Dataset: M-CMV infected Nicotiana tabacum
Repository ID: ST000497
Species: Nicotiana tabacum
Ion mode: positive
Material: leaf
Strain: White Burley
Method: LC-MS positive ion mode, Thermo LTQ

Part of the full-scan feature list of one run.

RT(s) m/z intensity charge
307 783.8 2.4e4 -
307 720.6 2.4e4 -
307 395.4 2.1e4 -
307 667.3 1.1e5 -
307 657.7 9.6e4 -
307 312.4 9.2e4 -
307 306.3 8.6e4 -
307 666.5 6.0e4 -
307 315.1 5.9e4 -
307 402.6 4.1e4 -
307 413.3 3.8e4 -
307 441.6 3.7e4 -
307 739.6 3.4e4 -
307 881.8 3.2e4 -
307 615.5 3.0e4 -
307 854.7 3.0e4 -
307 595.4 2.9e4 -
307 907.6 2.9e4 -
307 943.5 2.8e4 -
307 926.9 2.7e4 -
307 744.9 2.5e4 -
307 683.9 2.4e4 -
308 317.3 9.1e4 -
308 86.3 8.9e4 -
308 361.4 8.0e4 -
308 440.7 7.5e4 -
308 294.2 7.4e4 -
308 750.9 7.4e4 -
308 776.3 4.9e4 -
308 752.9 4.3e4 -
308 321.3 4.2e4 -
308 980.8 4.2e4 -
308 253.2 3.7e4 -
308 746.6 3.7e4 -
308 754.6 3.7e4 -
308 503.1 3.4e4 -
308 793.6 3.4e4 -
308 848.1 3.2e4 -
308 502.3 2.8e4 -
308 771.6 2.7e4 -
308 792.1 2.7e4 -
308 770.5 2.7e4 -
308 446.1 2.4e4 -
308 823.4 2.3e4 -
308 705.3 2.3e4 -
308 523.5 2.2e4 -
308 805.8 2.1e4 -
308 869.8 2.1e4 -
308 472.6 1.1e5 1
308 657.4 1.1e5 1
308 799.7 4.8e4 1
308 795.2 4.1e4 -
308 774.6 3.8e4 -
308 415.3 3.8e4 -
308 231.2 3.6e4 -
308 753.4 3.5e4 -
308 850.3 3.2e4 -
308 964.2 2.7e4 -
308 489.4 2.2e4 -
308 722.2 2.1e4 -
309 663.1 9.7e4 -
309 234.1 7.9e4 -
309 293.2 4.9e4 -
309 628.8 4.8e4 1
309 217.1 4.3e4 -
309 507.2 3.8e4 -
309 239.2 3.6e4 -
309 886.8 3.1e4 -
309 233.4 2.8e4 -
309 643.7 2.6e4 -
309 748.3 2.6e4 -
309 661.9 2.6e4 -
309 508.3 2.1e4 -
309 447.5 2.1e4 -
309 373.4 2.0e4 -
309 242.3 1.0e5 -
309 335.4 8.9e4 -
309 673.4 6.4e4 1
309 966.1 4.6e4 -
309 993.6 3.1e4 -
309 256.3 2.5e4 -
309 724.8 2.4e4 -
309 292.1 2.2e4 -
309 908.6 2.1e4 -
309 257.3 7.7e4 -
309 617.6 7.6e4 1
309 418.3 5.7e4 -
309 423.5 5.5e4 1
309 374.4 3.6e4 -
309 623.6 3.3e4 -
309 417.4 3.3e4 -
309 512.7 2.3e4 -
309 731.2 2.1e4 -
310 443.2 7.8e4 1
310 966.7 7.0e4 -
310 713.1 6.8e4 1
310 258.2 6.6e4 -
310 954.8 5.1e4 1
310 274.4 4.0e4 -
310 965.7 3.5e4 -
